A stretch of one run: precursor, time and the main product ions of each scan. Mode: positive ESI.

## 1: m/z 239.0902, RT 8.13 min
strong (>30%): 174.9347 193.0717 160.9388 189.0075 193.0532 71.0493 175.0719 188.9318 162.9360 239.0874 206.9443 190.0226
medium (5-30%): 192.8827 188.9005

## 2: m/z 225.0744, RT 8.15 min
strong (>30%): 84.9601 182.0729 160.9369 205.9183 192.9393 158.9355
medium (5-30%): 146.9229 163.9431 119.0045 133.0173 163.0334 196.9793 163.0717 107.0055

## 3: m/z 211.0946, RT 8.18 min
strong (>30%): 211.0953 91.0298 178.8865
medium (5-30%): 89.0210 139.0491 150.0655 178.9846 192.9369 193.0492 180.9590 164.9888 166.9060 160.9707 155.0712

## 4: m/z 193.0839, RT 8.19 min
strong (>30%): 84.9604 56.9656
medium (5-30%): 176.0311 131.0072 193.0842 117.0222 161.0224 118.9543 174.9627 118.9375 174.8799 134.9656 145.9051 151.0298

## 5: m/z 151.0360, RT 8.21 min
strong (>30%): 103.0153 88.9988
medium (5-30%): 119.0111 84.9602 86.9636 118.9719 116.9708 58.9530 121.0131 133.0253 134.9411 114.9856 74.9888 122.9497

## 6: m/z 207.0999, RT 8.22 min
strong (>30%): 115.9123 88.9541 142.9818 190.8522 136.9301 114.9854 193.0625 74.9315 102.9224
medium (5-30%): 156.9542 160.9192 188.9462 105.0689 153.0464

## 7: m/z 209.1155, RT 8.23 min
strong (>30%): 84.9596 176.9641 149.9331 138.9346 106.9922 123.0801 172.9565 164.9457 172.9280
medium (5-30%): 110.9740 164.8925 152.0767 144.9641 86.9541

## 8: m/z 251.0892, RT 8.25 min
strong (>30%): 251.0911
medium (5-30%): 218.9182 200.8773 232.9762 164.9734
weak (<5%): 191.0256 88.9815 233.9559 242.8865 204.9254 232.9173 222.8875 204.9997 219.0142

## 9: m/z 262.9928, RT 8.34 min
strong (>30%): 127.9774
medium (5-30%): 198.9409 81.0175 198.9672 182.9357 156.8910 84.9588 185.0405 186.9030 97.0659 158.0019 198.9137 110.9689 226.9004

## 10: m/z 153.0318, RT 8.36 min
strong (>30%): 153.0327
medium (5-30%): 120.9803 135.0267 121.0027 109.0243 143.9250 88.9525 121.0170 134.9557
weak (<5%): 139.0119 139.0313 121.0403 88.9758 117.9705

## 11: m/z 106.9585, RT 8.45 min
strong (>30%): 74.9300 106.9578 77.0177 75.0010
medium (5-30%): 89.0178 93.0131 97.9592 68.9813 88.9567 70.9782 59.0053 90.9420
weak (<5%): 74.9723 93.0313

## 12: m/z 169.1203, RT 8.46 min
strong (>30%): 136.9322 118.9210 119.0102
medium (5-30%): 90.9480 169.1199 53.0369 120.9656 68.9817 123.1191 55.0548 88.9971 118.9545 141.0020 92.9653

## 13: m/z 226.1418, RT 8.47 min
strong (>30%): 226.1424
medium (5-30%): 194.1170 194.9632 194.8626 209.9303
weak (<5%): 208.0624 194.9357 208.9843 136.9348 208.9526 193.9112 224.0246

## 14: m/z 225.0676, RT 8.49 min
strong (>30%): 225.0673
medium (5-30%): 215.9477 215.8772
weak (<5%): 196.9249 192.9964 207.0999 207.1340 194.1175 178.9457 215.9073 206.9347

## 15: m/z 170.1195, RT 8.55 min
strong (>30%): 170.1197
medium (5-30%): 152.0336 84.9606 152.9798 126.9925 74.9310 108.0883 153.0262
weak (<5%): 136.9501 138.9665 137.0338 152.1071 84.9958

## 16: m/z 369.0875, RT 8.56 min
strong (>30%): 323.0793 124.9911 263.0556 245.0489 369.0848 290.3480 360.7506
medium (5-30%): 89.0582 203.0199 179.1008 324.0843 98.9738 155.0003 173.0005

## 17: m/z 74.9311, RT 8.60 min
strong (>30%): 74.9317
medium (5-30%): 65.9790

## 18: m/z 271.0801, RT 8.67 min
strong (>30%): 271.0805 234.9472 179.0319
medium (5-30%): 215.8948 202.9112 179.0574 225.0790 123.0438 162.8768 158.9752 224.9097 138.0932 225.0356 252.9046

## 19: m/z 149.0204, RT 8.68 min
strong (>30%): 116.9859
medium (5-30%): 84.9603 149.0226

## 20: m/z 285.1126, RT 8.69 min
strong (>30%): 241.1043 204.9796 267.1031 223.0165
medium (5-30%): 139.0533 69.0361 200.8615 219.0116 212.1665 161.9931 156.9927 154.0819 179.0587 190.9390

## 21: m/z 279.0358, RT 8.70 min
strong (>30%): 149.0241 193.0497 233.0287
medium (5-30%): 279.0344 217.0034 200.9306 193.1322 126.9247 100.1110 235.0068 217.0860 214.9183 214.9385 141.8970

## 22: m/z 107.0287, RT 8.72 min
strong (>30%): 74.9318 59.0074 75.0030 89.0204
medium (5-30%): 56.9632 107.0267 79.0525 85.0139 84.9585
weak (<5%): 77.0144 88.9579 89.9095

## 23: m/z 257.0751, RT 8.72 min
strong (>30%): 167.0001 55.0524 129.0204 206.9798 189.0190 206.9354 139.0037 123.0105 84.9598 204.9831 130.9707 238.8585 127.0051 120.0448

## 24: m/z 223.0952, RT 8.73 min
strong (>30%): 166.9809 84.9603 173.0013 147.9399 223.0929 195.8743 176.9164 175.0505 206.0399 187.9265 139.9543
medium (5-30%): 150.9937 159.9366 204.9791

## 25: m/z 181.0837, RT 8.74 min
strong (>30%): 84.9595
medium (5-30%): 134.9446 116.9861 116.9326 115.0121 132.9033 132.9949 124.9070 123.0803 132.9693 84.9934 70.9788 162.9072 119.0079

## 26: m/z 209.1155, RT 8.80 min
strong (>30%): 84.9599
medium (5-30%): 164.9727 191.0458 163.0445 158.9764 130.9655 164.9475 170.9219 177.0357 144.9592 121.0857 176.9625 172.8913 136.0814

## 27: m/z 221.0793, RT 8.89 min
strong (>30%): 221.0795
medium (5-30%): 205.9870 188.9178
weak (<5%): 176.9630 188.9860 73.0112 202.9492 98.0944 175.1106 203.0578 174.9886 164.0005 206.0250 169.8370

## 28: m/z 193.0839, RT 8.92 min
strong (>30%): 84.9593 131.0090 56.9409 102.0543
medium (5-30%): 132.9774 80.9480 174.9514 134.0953 193.0813 86.9566 74.9311

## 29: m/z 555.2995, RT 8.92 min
strong (>30%): 555.2996
medium (5-30%): 523.2739
weak (<5%): 524.2790 476.9277 394.8350 203.0252 136.0744 282.8683 449.0502 508.8093 537.0679 538.5930 371.3734 455.7780

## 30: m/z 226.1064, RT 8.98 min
strong (>30%): 226.1058
medium (5-30%): 180.9460 207.9185 194.9373 108.0789
weak (<5%): 193.9765 131.9658 104.9102

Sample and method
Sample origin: Mus musculus
Acquired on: 6545 Q-TOF LC/MS
Material: bronchoalveolar lavage fluid
Extract: chloroform-methanol-water (1:3:1)
Health: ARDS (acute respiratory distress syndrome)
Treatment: sham
Latitude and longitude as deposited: 40.00 N, 83.02 W
Project: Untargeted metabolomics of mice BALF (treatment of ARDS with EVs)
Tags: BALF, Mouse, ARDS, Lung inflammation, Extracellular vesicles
